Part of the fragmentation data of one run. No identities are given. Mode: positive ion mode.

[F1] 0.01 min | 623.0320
- 331.945 | 9.41
- 393.965 | 17.53
- 413.971 | 11.86
- 415.967 | 11.51
- 455.983 | 15.00
- 475.990 | 17.63
- 477.986 | 31.78
- 540.004 | 81.39
- 558.015 | 28.65
- 623.032 | 100.00

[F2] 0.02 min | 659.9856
- 325.203 | 18.87
- 327.219 | 9.46
- 339.185 | 29.22
- 340.188 | 10.02
- 341.202 | 100.00
- 342.204 | 25.34
- 343.212 | 29.66
- 355.182 | 33.94
- 356.184 | 16.10
- 357.196 | 18.81

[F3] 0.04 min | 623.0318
- 393.965 | 18.76
- 413.972 | 12.11
- 415.967 | 12.29
- 455.984 | 19.17
- 475.990 | 19.42
- 477.986 | 32.73
- 540.004 | 85.00
- 541.006 | 10.37
- 558.015 | 28.03
- 623.031 | 100.00

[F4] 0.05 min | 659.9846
- 325.201 | 8.52
- 327.224 | 9.41
- 339.188 | 29.96
- 340.188 | 20.25
- 341.201 | 100.00
- 342.206 | 31.86
- 343.217 | 26.20
- 355.179 | 32.08
- 355.216 | 21.83
- 357.191 | 9.36

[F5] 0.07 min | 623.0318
- 331.945 | 9.78
- 393.964 | 17.95
- 413.971 | 11.99
- 415.967 | 11.55
- 455.984 | 15.66
- 475.990 | 17.79
- 477.986 | 30.23
- 540.004 | 76.03
- 558.015 | 26.51
- 623.032 | 100.00

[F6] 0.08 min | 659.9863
- 327.224 | 13.32
- 339.185 | 47.51
- 340.183 | 13.62
- 341.199 | 100.00
- 342.203 | 25.05
- 343.206 | 10.71
- 355.181 | 34.74
- 355.217 | 11.83
- 356.185 | 13.46
- 357.194 | 15.31

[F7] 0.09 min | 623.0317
- 331.945 | 10.90
- 393.964 | 17.95
- 413.971 | 11.89
- 415.968 | 12.89
- 455.983 | 16.92
- 475.990 | 19.75
- 477.986 | 35.05
- 540.004 | 90.85
- 558.016 | 29.16
- 623.031 | 100.00

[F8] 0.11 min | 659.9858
- 325.202 | 10.92
- 339.182 | 46.02
- 340.186 | 18.07
- 341.200 | 100.00
- 342.203 | 30.08
- 343.214 | 23.10
- 353.195 | 10.69
- 355.183 | 33.57
- 355.216 | 12.63
- 357.194 | 22.88

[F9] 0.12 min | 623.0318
- 331.945 | 9.09
- 393.964 | 19.13
- 413.972 | 12.00
- 415.967 | 10.61
- 455.984 | 16.61
- 475.990 | 17.49
- 477.986 | 32.13
- 540.004 | 80.75
- 558.015 | 27.82
- 623.031 | 100.00

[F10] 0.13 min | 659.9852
- 325.206 | 12.28
- 327.220 | 13.11
- 339.185 | 43.65
- 341.199 | 100.00
- 342.206 | 30.96
- 343.216 | 22.61
- 355.179 | 25.07
- 355.218 | 14.06
- 356.184 | 16.11
- 357.195 | 17.86

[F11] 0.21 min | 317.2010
- 119.062 | 18.18
- 162.974 | 30.71
- 172.959 | 25.56
- 182.945 | 45.63
- 184.943 | 20.39
- 190.973 | 47.92
- 200.957 | 43.07
- 218.969 | 100.00
- 219.969 | 32.20
- 220.965 | 21.91

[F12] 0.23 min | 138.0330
- 65.008 | 4.23
- 78.005 | 11.49
- 79.012 | 8.53
- 92.022 | 37.84
- 93.030 | 17.25
- 94.038 | 49.85
- 95.041 | 4.32
- 96.018 | 5.92
- 110.035 | 14.04
- 138.033 | 100.00

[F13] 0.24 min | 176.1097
- 85.001 | 62.79
- 88.996 | 100.00
- 89.032 | 11.80
- 114.067 | 26.73
- 116.083 | 36.30
- 117.031 | 61.82
- 128.084 | 37.18
- 129.086 | 5.85
- 174.094 | 85.40
- 176.110 | 82.67

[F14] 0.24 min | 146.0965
- 84.016 | 4.12
- 84.053 | 4.49
- 87.016 | 55.62
- 98.068 | 5.18
- 101.021 | 3.56
- 114.030 | 7.71
- 128.048 | 21.40
- 129.052 | 7.49
- 144.081 | 100.00
- 146.096 | 47.34

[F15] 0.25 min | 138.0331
- 65.008 | 3.63
- 78.005 | 16.61
- 79.012 | 7.18
- 92.023 | 39.60
- 93.030 | 18.07
- 94.038 | 56.88
- 95.042 | 4.87
- 96.018 | 9.76
- 110.035 | 13.88
- 138.033 | 100.00

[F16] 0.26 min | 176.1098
- 85.001 | 58.64
- 88.996 | 92.09
- 89.032 | 9.75
- 114.067 | 24.76
- 116.083 | 23.00
- 117.030 | 50.00
- 128.084 | 32.03
- 142.064 | 8.11
- 174.094 | 100.00
- 176.110 | 97.07

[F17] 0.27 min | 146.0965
- 60.050 | 6.30
- 61.922 | 7.11
- 62.917 | 6.46
- 84.052 | 6.46
- 87.016 | 39.26
- 88.019 | 11.55
- 100.086 | 7.03
- 104.876 | 7.92
- 144.081 | 100.00
- 146.095 | 74.80

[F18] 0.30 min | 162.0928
- 58.034 | 13.44
- 101.034 | 18.93
- 102.065 | 52.98
- 103.013 | 15.04
- 114.067 | 16.87
- 115.030 | 10.69
- 143.051 | 22.06
- 144.059 | 100.00
- 160.079 | 25.56
- 162.093 | 80.62

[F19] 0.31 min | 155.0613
- 95.033 | 20.91
- 109.051 | 100.00
- 110.059 | 64.21
- 111.064 | 8.20
- 137.049 | 12.17
- 155.061 | 47.80

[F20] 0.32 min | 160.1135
- 91.026 | 10.27
- 105.046 | 8.86
- 114.069 | 12.41
- 115.030 | 36.50
- 117.045 | 28.98
- 129.048 | 8.28
- 143.051 | 23.60
- 144.059 | 100.00
- 155.040 | 17.80
- 158.094 | 16.14

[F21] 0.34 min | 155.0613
- 95.034 | 22.96
- 109.051 | 100.00
- 110.058 | 60.94
- 111.064 | 8.18
- 137.049 | 10.32
- 155.061 | 49.61

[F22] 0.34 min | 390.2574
- 100.050 | 71.11
- 145.081 | 23.42
- 159.059 | 30.68
- 161.075 | 28.24
- 175.095 | 23.11
- 185.077 | 30.86
- 353.165 | 35.34
- 371.174 | 100.00
- 372.179 | 30.08
- 390.258 | 58.86

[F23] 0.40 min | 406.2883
- 88.049 | 9.58
- 133.078 | 11.88
- 145.080 | 11.65
- 147.096 | 9.77
- 159.096 | 9.66
- 169.082 | 9.73
- 360.246 | 100.00
- 361.249 | 18.38
- 376.243 | 16.21
- 406.288 | 31.79

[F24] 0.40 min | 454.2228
- 138.000 | 100.00
- 159.097 | 14.76
- 183.099 | 20.02
- 215.128 | 17.88
- 227.128 | 15.59
- 253.183 | 30.59
- 263.168 | 18.71
- 271.194 | 24.51
- 281.178 | 33.94
- 299.189 | 51.07

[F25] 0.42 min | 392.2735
- 105.044 | 10.68
- 145.044 | 9.70
- 149.072 | 10.21
- 157.081 | 13.43
- 175.093 | 11.55
- 185.079 | 10.14
- 203.090 | 14.71
- 390.190 | 9.52
- 390.255 | 17.63
- 392.272 | 100.00

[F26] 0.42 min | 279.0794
- 92.023 | 28.15
- 108.019 | 74.22
- 122.048 | 12.03
- 124.064 | 100.00
- 125.067 | 8.09
- 155.991 | 53.81
- 186.015 | 40.06
- 204.028 | 59.57
- 213.098 | 24.87
- 279.080 | 15.08

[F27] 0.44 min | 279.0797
- 92.023 | 32.10
- 108.019 | 68.80
- 122.048 | 10.93
- 124.064 | 100.00
- 125.066 | 6.98
- 155.991 | 51.56
- 186.016 | 39.40
- 204.028 | 52.00
- 213.098 | 21.61
- 279.080 | 13.96

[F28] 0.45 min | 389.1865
- 119.062 | 9.28
- 145.079 | 9.23
- 157.083 | 14.29
- 159.062 | 9.54
- 331.144 | 10.55
- 341.164 | 8.75
- 359.179 | 11.21
- 371.173 | 34.86
- 387.172 | 68.90
- 389.186 | 100.00

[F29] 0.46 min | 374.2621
- 137.097 | 72.61
- 143.065 | 35.67
- 145.080 | 35.52
- 147.059 | 30.25
- 173.077 | 63.96
- 255.123 | 34.38
- 337.168 | 36.45
- 355.180 | 100.00
- 356.182 | 36.82
- 374.259 | 61.67

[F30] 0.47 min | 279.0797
- 92.023 | 30.08
- 95.033 | 5.65
- 108.019 | 61.43
- 122.047 | 8.50
- 124.064 | 100.00
- 155.991 | 41.80
- 186.016 | 30.71
- 204.028 | 55.37
- 213.098 | 21.23
- 279.079 | 11.96

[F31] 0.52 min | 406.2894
- 119.061 | 14.67
- 131.062 | 8.95
- 157.082 | 10.62
- 173.077 | 8.31
- 371.174 | 9.51
- 372.179 | 10.06
- 374.258 | 16.20
- 375.172 | 9.94
- 404.209 | 9.34
- 406.289 | 100.00

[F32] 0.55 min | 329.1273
- 119.061 | 16.69
- 131.063 | 18.14
- 155.064 | 11.47
- 157.079 | 14.94
- 159.059 | 14.10
- 161.075 | 18.07
- 173.076 | 11.43
- 183.099 | 12.81
- 185.077 | 13.65
- 329.127 | 100.00

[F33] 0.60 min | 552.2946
- 178.069 | 3.44
- 208.081 | 19.53
- 236.078 | 100.00
- 237.082 | 15.38
- 552.294 | 6.64

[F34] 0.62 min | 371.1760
- 131.064 | 4.10
- 145.080 | 5.56
- 173.113 | 3.75
- 311.189 | 3.85
- 329.198 | 5.65
- 337.169 | 19.19
- 353.164 | 13.45
- 355.180 | 100.00
- 356.183 | 10.43
- 371.176 | 22.72

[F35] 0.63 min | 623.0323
- 393.964 | 16.18
- 413.971 | 9.42
- 415.966 | 9.59
- 455.983 | 14.48
- 475.990 | 15.70
- 477.985 | 29.72
- 540.004 | 74.69
- 541.007 | 8.11
- 558.015 | 25.78
- 623.031 | 100.00

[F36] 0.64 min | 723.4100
- 355.180 | 11.56
- 371.176 | 3.70
- 373.191 | 100.00
- 374.195 | 23.23
- 375.199 | 3.73

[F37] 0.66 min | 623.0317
- 393.965 | 17.29
- 413.972 | 10.21
- 415.968 | 9.10
- 455.983 | 14.24
- 475.990 | 17.60
- 477.986 | 29.70
- 540.005 | 77.40
- 541.005 | 8.41
- 558.016 | 25.66
- 623.031 | 100.00

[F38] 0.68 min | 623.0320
- 393.965 | 16.62
- 413.971 | 11.30
- 415.967 | 10.49
- 455.984 | 15.34
- 475.991 | 18.29
- 477.986 | 31.22
- 540.004 | 81.96
- 541.006 | 9.62
- 558.016 | 25.07
- 623.032 | 100.00

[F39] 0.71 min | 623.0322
- 393.964 | 15.20
- 413.973 | 10.78
- 415.968 | 9.58
- 455.984 | 14.47
- 475.990 | 17.24
- 477.986 | 29.67
- 540.004 | 77.12
- 541.008 | 8.70
- 558.015 | 26.47
- 623.032 | 100.00

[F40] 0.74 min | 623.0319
- 331.945 | 9.53
- 393.964 | 17.43
- 413.971 | 10.24
- 415.968 | 10.48
- 455.984 | 15.46
- 475.990 | 17.65
- 477.986 | 30.27
- 540.004 | 80.97
- 558.015 | 26.40
- 623.032 | 100.00

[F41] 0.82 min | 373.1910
- 100.944 | 5.30
- 185.116 | 5.40
- 247.916 | 5.86
- 337.170 | 10.57
- 353.164 | 7.35
- 355.178 | 37.45
- 355.947 | 5.80
- 356.184 | 12.12
- 371.174 | 35.21
- 373.191 | 100.00

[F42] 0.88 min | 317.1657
- 105.044 | 15.87
- 107.060 | 13.27
- 119.062 | 18.40
- 131.062 | 16.32
- 133.079 | 17.09
- 145.080 | 16.35
- 149.076 | 14.31
- 157.081 | 17.71
- 159.062 | 13.54
- 317.166 | 100.00

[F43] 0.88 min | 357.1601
- 117.047 | 12.25
- 133.079 | 10.32
- 143.066 | 7.59
- 157.079 | 10.82
- 185.113 | 8.15
- 197.119 | 7.53
- 339.144 | 22.20
- 355.179 | 9.64
- 355.214 | 11.63
- 357.159 | 100.00

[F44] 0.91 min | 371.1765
- 133.079 | 12.02
- 313.132 | 55.18
- 337.167 | 39.28
- 339.185 | 39.36
- 353.164 | 29.66
- 355.180 | 96.53
- 356.185 | 12.62
- 357.197 | 19.84
- 369.162 | 11.86
- 371.176 | 100.00

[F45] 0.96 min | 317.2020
- 105.044 | 16.19
- 119.062 | 17.86
- 131.063 | 21.19
- 133.079 | 20.42
- 143.064 | 16.74
- 145.079 | 19.90
- 157.080 | 17.96
- 159.097 | 17.86
- 197.116 | 16.08
- 315.147 | 100.00

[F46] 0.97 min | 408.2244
- 91.027 | 6.00
- 119.061 | 8.29
- 131.064 | 4.02
- 354.236 | 9.39
- 390.214 | 100.00
- 391.218 | 24.87
- 392.211 | 31.27
- 405.220 | 5.08
- 406.223 | 5.93
- 408.224 | 4.50

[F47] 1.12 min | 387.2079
- 219.083 | 12.93
- 337.169 | 21.69
- 338.171 | 7.91
- 341.129 | 6.58
- 355.179 | 100.00
- 356.184 | 18.26
- 357.163 | 5.73
- 369.153 | 4.72
- 371.177 | 4.80
- 387.207 | 56.64

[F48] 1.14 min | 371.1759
- 149.074 | 2.29
- 247.918 | 2.51
- 270.961 | 2.54
- 327.146 | 2.57
- 337.168 | 9.19
- 353.163 | 12.78
- 355.180 | 15.39
- 356.182 | 2.86
- 369.164 | 2.92
- 371.175 | 100.00

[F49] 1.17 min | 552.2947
- 208.080 | 5.42
- 222.060 | 1.59
- 236.078 | 51.12
- 237.082 | 6.83
- 508.307 | 1.69
- 534.283 | 3.89
- 535.281 | 2.03
- 552.294 | 100.00

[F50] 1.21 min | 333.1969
- 95.023 | 100.00
- 105.044 | 81.69
- 131.062 | 75.73
- 133.078 | 64.01
- 145.081 | 73.34
- 149.075 | 71.04
- 157.081 | 89.01
- 159.097 | 87.79
- 169.083 | 66.11
- 183.099 | 71.83

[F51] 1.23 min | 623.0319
- 393.964 | 16.10
- 413.972 | 9.52
- 415.968 | 10.39
- 455.983 | 14.73
- 475.990 | 16.56
- 477.986 | 29.72
- 540.004 | 81.79
- 541.008 | 9.43
- 558.015 | 25.22
- 623.032 | 100.00

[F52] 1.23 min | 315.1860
- 95.023 | 100.00
- 105.044 | 81.25
- 119.062 | 83.98
- 131.063 | 96.14
- 133.078 | 78.42
- 143.065 | 63.57
- 145.079 | 82.57
- 149.075 | 83.54
- 157.081 | 90.72
- 181.083 | 64.26

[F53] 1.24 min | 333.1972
- 119.062 | 60.69
- 133.078 | 70.95
- 143.063 | 72.71
- 145.044 | 61.82
- 145.080 | 82.23
- 149.075 | 64.70
- 159.060 | 77.64
- 159.096 | 99.71
- 175.093 | 61.04
- 187.094 | 100.00

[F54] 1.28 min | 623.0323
- 393.965 | 16.65
- 413.971 | 10.83
- 415.967 | 9.23
- 455.982 | 16.44
- 475.989 | 16.25
- 477.986 | 27.75
- 540.004 | 81.53
- 541.007 | 8.72
- 558.015 | 27.32
- 623.032 | 100.00

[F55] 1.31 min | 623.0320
- 393.965 | 16.83
- 413.971 | 10.70
- 415.967 | 10.17
- 455.983 | 16.31
- 475.990 | 16.75
- 477.986 | 30.09
- 540.004 | 77.93
- 541.006 | 8.88
- 558.015 | 26.73
- 623.032 | 100.00

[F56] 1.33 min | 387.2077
- 311.188 | 2.70
- 337.168 | 29.79
- 338.173 | 5.28
- 341.171 | 5.54
- 355.180 | 78.32
- 356.184 | 15.86
- 369.157 | 3.97
- 369.195 | 25.49
- 370.198 | 7.07
- 387.208 | 100.00

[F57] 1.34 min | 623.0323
- 331.944 | 7.38
- 393.964 | 16.69
- 413.972 | 10.17
- 415.967 | 10.21
- 455.983 | 13.50
- 475.990 | 16.65
- 477.986 | 29.50
- 540.004 | 77.93
- 558.015 | 24.24
- 623.032 | 100.00

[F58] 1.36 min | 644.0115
- 325.204 | 47.02
- 326.211 | 13.55
- 327.221 | 47.63
- 328.222 | 11.52
- 341.163 | 100.00
- 341.201 | 30.22
- 342.168 | 19.98
- 387.209 | 12.26
- 602.019 | 21.61
- 644.013 | 62.99

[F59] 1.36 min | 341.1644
- 95.059 | 5.25
- 147.094 | 4.73
- 151.054 | 5.25
- 173.079 | 4.21
- 187.091 | 9.45
- 199.092 | 6.90
- 249.138 | 6.05
- 323.155 | 11.06
- 339.186 | 16.36
- 341.164 | 100.00

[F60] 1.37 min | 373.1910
- 117.047 | 5.86
- 211.135 | 5.89
- 247.920 | 9.54
- 297.980 | 8.41
- 313.133 | 37.33
- 314.138 | 6.64
- 355.178 | 30.96
- 356.184 | 9.23
- 371.178 | 29.25
- 373.190 | 100.00

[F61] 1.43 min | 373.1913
- 145.080 | 8.50
- 149.076 | 8.83
- 229.911 | 15.21
- 247.920 | 8.33
- 311.115 | 9.11
- 313.130 | 33.08
- 355.178 | 32.86
- 356.181 | 13.77
- 371.177 | 39.82
- 373.190 | 100.00

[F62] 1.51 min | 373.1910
- 105.045 | 11.23
- 157.083 | 12.38
- 159.060 | 11.23
- 159.097 | 12.88
- 175.094 | 12.63
- 288.972 | 15.69
- 355.178 | 43.85
- 356.185 | 11.40
- 371.178 | 34.52
- 373.190 | 100.00

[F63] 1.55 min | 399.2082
- 115.936 | 0.55
- 339.184 | 12.51
- 340.189 | 2.78
- 341.165 | 0.51
- 341.193 | 0.54
- 399.208 | 100.00

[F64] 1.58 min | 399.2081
- 115.937 | 0.94
- 133.948 | 0.60
- 159.099 | 0.53
- 339.185 | 11.02
- 340.187 | 2.17
- 341.162 | 2.97
- 399.208 | 100.00

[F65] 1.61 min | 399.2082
- 113.939 | 0.99
- 115.934 | 1.14
- 131.065 | 1.02
- 159.062 | 1.42
- 313.142 | 1.12
- 339.183 | 13.89
- 340.187 | 2.78
- 341.165 | 8.67
- 342.172 | 1.43
- 399.208 | 100.00

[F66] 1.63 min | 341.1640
- 91.026 | 6.48
- 117.046 | 6.83
- 123.058 | 5.07
- 131.064 | 5.78
- 159.094 | 13.81
- 164.056 | 4.82
- 230.174 | 10.90
- 234.138 | 8.09
- 339.182 | 21.64
- 341.164 | 100.00

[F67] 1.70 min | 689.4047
- 337.170 | 5.84
- 339.184 | 21.66
- 340.188 | 6.01
- 355.180 | 74.76
- 356.184 | 17.60
- 357.196 | 100.00
- 358.200 | 16.64
- 371.178 | 3.62
- 373.192 | 4.50
- 387.207 | 4.23

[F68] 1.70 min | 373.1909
- 117.046 | 9.54
- 131.065 | 10.93
- 143.063 | 8.51
- 157.080 | 9.36
- 169.080 | 8.09
- 181.084 | 8.94
- 297.981 | 8.27
- 355.181 | 25.78
- 371.176 | 42.63
- 373.191 | 100.00

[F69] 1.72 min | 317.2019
- 105.044 | 69.97
- 119.062 | 65.92
- 131.063 | 67.92
- 133.079 | 86.43
- 143.064 | 74.56
- 145.080 | 100.00
- 147.096 | 85.11
- 157.081 | 66.55
- 169.082 | 61.96
- 183.099 | 65.33

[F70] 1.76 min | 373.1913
- 133.081 | 9.18
- 143.063 | 10.39
- 157.081 | 10.86
- 161.076 | 10.99
- 187.134 | 11.46
- 247.918 | 9.92
- 297.976 | 13.00
- 355.182 | 38.55
- 371.175 | 56.49
- 373.192 | 100.00

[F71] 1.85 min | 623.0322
- 331.944 | 10.71
- 393.964 | 20.18
- 413.971 | 12.75
- 415.967 | 11.93
- 455.983 | 17.32
- 475.990 | 18.88
- 477.986 | 32.47
- 540.004 | 82.78
- 558.015 | 28.98
- 623.031 | 100.00

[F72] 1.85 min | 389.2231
- 177.070 | 6.61
- 331.143 | 13.46
- 339.185 | 56.05
- 340.190 | 9.22
- 357.195 | 30.62
- 358.200 | 5.04
- 371.176 | 3.62
- 371.209 | 4.54
- 387.172 | 8.97
- 389.223 | 100.00

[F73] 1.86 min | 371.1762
- 100.945 | 16.87
- 147.058 | 11.72
- 147.094 | 14.45
- 183.097 | 13.70
- 229.908 | 13.99
- 297.981 | 13.23
- 315.147 | 22.01
- 355.179 | 32.37
- 369.161 | 18.01
- 371.175 | 100.00

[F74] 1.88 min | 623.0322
- 331.945 | 10.85
- 393.964 | 20.93
- 413.972 | 11.80
- 415.968 | 12.43
- 455.983 | 17.10
- 475.990 | 18.88
- 477.986 | 34.48
- 540.004 | 89.37
- 558.015 | 30.34
- 623.031 | 100.00

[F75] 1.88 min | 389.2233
- 177.071 | 26.34
- 207.082 | 11.57
- 329.126 | 4.26
- 331.143 | 11.11
- 339.185 | 51.81
- 340.188 | 7.21
- 357.196 | 33.25
- 387.169 | 10.72
- 387.203 | 6.29
- 389.223 | 100.00

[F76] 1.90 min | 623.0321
- 331.945 | 9.38
- 393.965 | 16.69
- 413.971 | 12.01
- 415.967 | 10.65
- 455.983 | 16.14
- 475.991 | 17.45
- 477.986 | 31.19
- 540.004 | 82.01
- 558.015 | 27.85
- 623.032 | 100.00

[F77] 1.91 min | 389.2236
- 177.070 | 100.00
- 207.083 | 38.31
- 329.126 | 8.12
- 331.144 | 7.37
- 339.183 | 25.46
- 340.188 | 10.43
- 357.197 | 16.63
- 387.171 | 11.49
- 387.204 | 8.06
- 389.222 | 74.76

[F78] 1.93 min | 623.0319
- 331.946 | 8.44
- 393.964 | 17.52
- 413.972 | 12.13
- 415.968 | 10.83
- 455.983 | 14.58
- 475.989 | 16.97
- 477.985 | 29.70
- 540.004 | 80.54
- 558.015 | 25.02
- 623.031 | 100.00

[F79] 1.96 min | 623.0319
- 331.945 | 10.32
- 393.966 | 20.71
- 413.971 | 11.89
- 415.967 | 11.51
- 455.983 | 15.35
- 475.991 | 19.34
- 477.986 | 31.73
- 540.005 | 85.38
- 558.015 | 26.72
- 623.033 | 100.00

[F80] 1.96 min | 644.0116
- 325.205 | 100.00
- 326.202 | 12.79
- 327.221 | 51.42
- 328.226 | 11.19
- 339.187 | 31.47
- 340.189 | 15.25
- 341.199 | 29.44
- 357.190 | 16.15
- 602.029 | 22.86
- 644.015 | 68.90

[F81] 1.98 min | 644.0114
- 315.148 | 11.40
- 325.204 | 100.00
- 326.208 | 19.70
- 327.222 | 74.46
- 328.221 | 14.25
- 339.182 | 31.18
- 341.199 | 36.72
- 343.213 | 11.47
- 602.023 | 29.74
- 644.010 | 51.51

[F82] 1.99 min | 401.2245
- 95.061 | 1.69
- 115.936 | 3.61
- 133.946 | 2.06
- 157.081 | 1.38
- 161.076 | 1.48
- 341.200 | 16.82
- 342.204 | 3.47
- 371.172 | 1.49
- 399.205 | 5.64
- 401.224 | 100.00

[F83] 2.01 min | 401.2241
- 115.935 | 2.90
- 159.098 | 1.45
- 339.185 | 1.48
- 341.199 | 17.41
- 342.203 | 4.16
- 343.215 | 1.22
- 385.189 | 1.31
- 399.173 | 1.83
- 399.209 | 4.67
- 401.223 | 100.00

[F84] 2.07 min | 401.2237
- 115.935 | 2.13
- 133.947 | 2.29
- 339.183 | 7.23
- 340.188 | 1.28
- 341.202 | 15.39
- 342.203 | 2.93
- 343.210 | 1.30
- 357.158 | 1.03
- 399.208 | 16.97
- 401.224 | 100.00

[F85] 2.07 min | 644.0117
- 313.134 | 10.23
- 325.206 | 100.00
- 326.207 | 13.64
- 327.219 | 49.78
- 339.179 | 24.06
- 340.188 | 13.33
- 341.202 | 30.37
- 343.219 | 7.69
- 602.021 | 35.72
- 644.012 | 75.68

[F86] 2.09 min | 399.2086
- 115.934 | 3.68
- 133.949 | 2.94
- 157.079 | 1.75
- 198.167 | 2.59
- 215.121 | 1.77
- 339.184 | 18.37
- 340.185 | 2.23
- 341.199 | 8.95
- 355.181 | 1.73
- 399.209 | 100.00

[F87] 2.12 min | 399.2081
- 119.062 | 0.59
- 197.114 | 0.73
- 198.167 | 0.96
- 339.184 | 18.64
- 340.188 | 4.05
- 341.199 | 1.98
- 355.184 | 0.71
- 399.208 | 100.00

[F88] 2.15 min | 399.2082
- 159.096 | 0.73
- 339.184 | 19.08
- 340.187 | 3.71
- 341.200 | 1.13
- 399.208 | 100.00

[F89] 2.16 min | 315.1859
- 105.044 | 99.95
- 119.062 | 72.66
- 131.063 | 100.00
- 145.080 | 86.18
- 147.096 | 70.70
- 149.075 | 88.48
- 159.061 | 83.20
- 169.081 | 75.54
- 171.098 | 93.36
- 187.096 | 73.83

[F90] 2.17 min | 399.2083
- 115.935 | 1.84
- 121.042 | 0.73
- 133.949 | 0.94
- 198.167 | 0.78
- 339.185 | 18.29
- 340.187 | 2.95
- 341.203 | 1.38
- 399.208 | 100.00

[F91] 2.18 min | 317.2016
- 105.044 | 95.36
- 119.062 | 100.00
- 121.077 | 73.83
- 131.063 | 78.91
- 133.078 | 86.91
- 145.080 | 88.72
- 147.096 | 72.95
- 157.082 | 82.57
- 159.097 | 74.51
- 183.098 | 94.04

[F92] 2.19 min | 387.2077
- 337.166 | 4.68
- 339.184 | 100.00
- 340.187 | 10.39
- 341.166 | 3.33
- 355.177 | 14.76
- 357.196 | 29.66
- 371.211 | 8.67
- 387.207 | 73.73

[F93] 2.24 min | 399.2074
- 115.936 | 17.05
- 130.977 | 8.80
- 145.083 | 8.31
- 339.151 | 7.62
- 339.182 | 35.82
- 341.197 | 12.41
- 357.198 | 8.31
- 367.144 | 22.24
- 371.166 | 8.01
- 399.207 | 100.00

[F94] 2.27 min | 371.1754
- 197.114 | 6.84
- 247.918 | 11.13
- 296.131 | 18.92
- 313.137 | 6.84
- 353.164 | 12.37
- 355.181 | 17.63
- 355.946 | 7.06
- 369.159 | 10.85
- 369.195 | 7.12
- 371.176 | 100.00

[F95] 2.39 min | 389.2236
- 339.184 | 90.82
- 340.188 | 13.95
- 341.200 | 3.19
- 357.196 | 41.53
- 358.200 | 6.03
- 359.206 | 3.04
- 371.209 | 2.75
- 387.204 | 3.78
- 389.224 | 100.00

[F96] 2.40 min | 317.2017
- 105.044 | 86.47
- 107.061 | 81.84
- 119.061 | 95.46
- 131.063 | 87.70
- 133.079 | 99.76
- 145.081 | 90.09
- 147.096 | 100.00
- 157.081 | 92.53
- 159.097 | 77.05
- 183.098 | 73.34

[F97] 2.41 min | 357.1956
- 143.064 | 7.31
- 145.077 | 8.22
- 159.098 | 8.30
- 169.084 | 7.09
- 185.113 | 11.24
- 209.112 | 8.03
- 339.185 | 100.00
- 340.189 | 30.32
- 355.181 | 40.53
- 357.197 | 84.81

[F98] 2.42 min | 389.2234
- 329.127 | 8.07
- 331.185 | 6.23
- 339.183 | 84.52
- 340.187 | 17.99
- 357.195 | 35.06
- 358.200 | 8.73
- 369.159 | 9.86
- 387.167 | 22.75
- 387.205 | 21.00
- 389.223 | 100.00

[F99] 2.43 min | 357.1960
- 105.042 | 8.33
- 119.062 | 10.93
- 133.079 | 6.71
- 169.080 | 7.29
- 171.098 | 8.59
- 339.184 | 100.00
- 340.191 | 17.86
- 355.176 | 24.16
- 355.218 | 12.08
- 357.195 | 87.21

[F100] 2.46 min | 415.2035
- 337.168 | 18.36
- 339.184 | 11.52
- 353.168 | 16.22
- 355.180 | 58.06
- 356.183 | 9.45
- 357.120 | 22.38
- 357.192 | 17.14
- 397.191 | 13.05
- 413.191 | 35.13
- 415.202 | 100.00

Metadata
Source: Sarcophyton glaucum
Instrument: maXis
Preparation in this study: Dried coral extracted with dichloromethane-methanol (1:1); reverse phase C18 LC, ESI positive, maXis QTOF; technical replicates and duplicate injections; internal standard added.
Sample: extract: dichloromethane-methanol (1:1); latitude and longitude as deposited: 7.18 N, 134.36 E; material: soft coral crude extract; setting: Wonder Channel; method: C18 reverse phase, ESI positive, maXis; strain: S. glaucum clade F
Study: Sarcophyton coral samples from Palau
